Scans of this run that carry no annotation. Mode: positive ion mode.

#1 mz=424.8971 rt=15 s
{"mzs": [59.0395, 74.8952, 90.9767, 220.9346, 224.9496, 288.9219, 337.6707, 379.3820, 414.4249], "intensities": [2, 2, 100, 63, 2, 33, 3, 2, 3]}

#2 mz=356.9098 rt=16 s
{"mzs": [59.9430, 63.9859, 78.9528, 90.9767, 220.9345, 288.9221], "intensities": [5, 5, 6, 100, 74, 26]}

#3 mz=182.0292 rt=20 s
{"mzs": [80.9452, 116.9661, 130.9817, 144.9973, 156.9979, 159.0131], "intensities": [6, 14, 17, 9, 9, 100]}

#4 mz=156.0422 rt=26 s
{"mzs": [51.0090, 65.0098, 72.9372, 73.9378, 74.0967, 90.9479, 113.9637, 114.9653, 115.9639, 118.9617, 130.0626, 130.9817, 131.9735, 132.9598, 132.9785, 142.9669, 156.0421], "intensities": [2, 2, 10, 5, 14, 3, 8, 7, 4, 2, 13, 4, 4, 3, 19, 2, 100]}

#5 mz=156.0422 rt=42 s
{"mzs": [72.9373, 73.9379, 74.0966, 76.0360, 83.0003, 90.9477, 96.9375, 113.9634, 114.9651, 115.9642, 130.0625, 131.9740, 132.9766, 156.0420], "intensities": [8, 4, 16, 2, 2, 3, 2, 12, 9, 2, 10, 4, 4, 100]}

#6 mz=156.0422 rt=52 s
{"mzs": [54.9540, 69.9889, 72.9373, 73.9379, 74.0968, 78.0255, 90.9473, 92.9246, 96.9384, 113.9638, 114.9658, 130.0630, 131.9742, 132.9756, 143.1834, 156.0421], "intensities": [2, 2, 10, 6, 17, 2, 4, 2, 2, 10, 7, 11, 5, 6, 2, 100]}

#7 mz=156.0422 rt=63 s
{"mzs": [53.9940, 72.9373, 74.0966, 113.9637, 114.9649, 130.0626, 131.9747, 132.9588, 132.9753, 137.9626, 156.0420], "intensities": [2, 6, 16, 5, 5, 10, 3, 3, 3, 2, 100]}

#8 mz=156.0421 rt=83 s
{"mzs": [58.0770, 68.0519, 72.9373, 73.9378, 74.0967, 90.9474, 102.9484, 113.9638, 114.9659, 115.9642, 130.0628, 131.9747, 132.9754, 156.0420], "intensities": [2, 2, 6, 2, 17, 3, 3, 8, 8, 5, 12, 4, 8, 100]}

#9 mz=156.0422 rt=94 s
{"mzs": [72.9373, 73.9378, 74.0967, 90.9482, 94.8567, 113.9635, 114.9657, 130.0628, 131.9740, 132.9753, 156.0420], "intensities": [7, 4, 16, 3, 2, 7, 7, 11, 4, 6, 100]}

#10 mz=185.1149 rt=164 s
{"mzs": [77.9373, 84.9598, 97.9917, 102.9702, 114.9560, 116.0024, 120.9653, 120.9808, 125.9862, 134.0127, 134.9109, 143.9966, 162.0073, 180.0173, 185.1147], "intensities": [2, 100, 3, 18, 2, 3, 2, 7, 4, 4, 2, 17, 27, 4, 47]}

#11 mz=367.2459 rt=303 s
{"mzs": [161.9130, 262.2889, 271.8506, 367.2455], "intensities": [9, 8, 11, 100]}

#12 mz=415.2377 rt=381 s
{"mzs": [119.0855, 295.1935, 313.2059, 331.2156], "intensities": [100, 4, 27, 12]}

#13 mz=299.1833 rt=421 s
{"mzs": [57.0881, 73.1020, 85.0430, 253.1763, 299.1830], "intensities": [5, 5, 9, 12, 100]}

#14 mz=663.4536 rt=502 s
{"mzs": [57.0704, 147.1167, 251.0477, 327.0778, 383.1405, 439.2032, 495.2655, 551.3278, 607.3907, 663.4491], "intensities": [24, 2, 3, 26, 48, 59, 100, 43, 20, 3]}

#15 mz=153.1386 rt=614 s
{"mzs": [70.9420, 71.9405, 79.9966, 88.0042, 88.9524, 89.0019, 97.0095, 98.0072, 100.0143, 101.0111, 111.9683, 112.0178, 112.9666, 117.9594, 129.9789, 135.9701, 140.9754, 153.1386], "intensities": [10, 6, 3, 5, 3, 29, 3, 15, 9, 7, 17, 6, 6, 5, 7, 3, 3, 100]}

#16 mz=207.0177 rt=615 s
{"mzs": [115.9640, 116.9718, 133.9745, 156.9906, 165.9909, 184.0014], "intensities": [100, 5, 35, 5, 9, 14]}

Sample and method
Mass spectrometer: Q Exactive
Sample: method: C18 reverse phase, positive ESI, Q Exactive; drug class: macrolide; material: drug tablet or capsule; extract: methanol-water (1:1)
Title: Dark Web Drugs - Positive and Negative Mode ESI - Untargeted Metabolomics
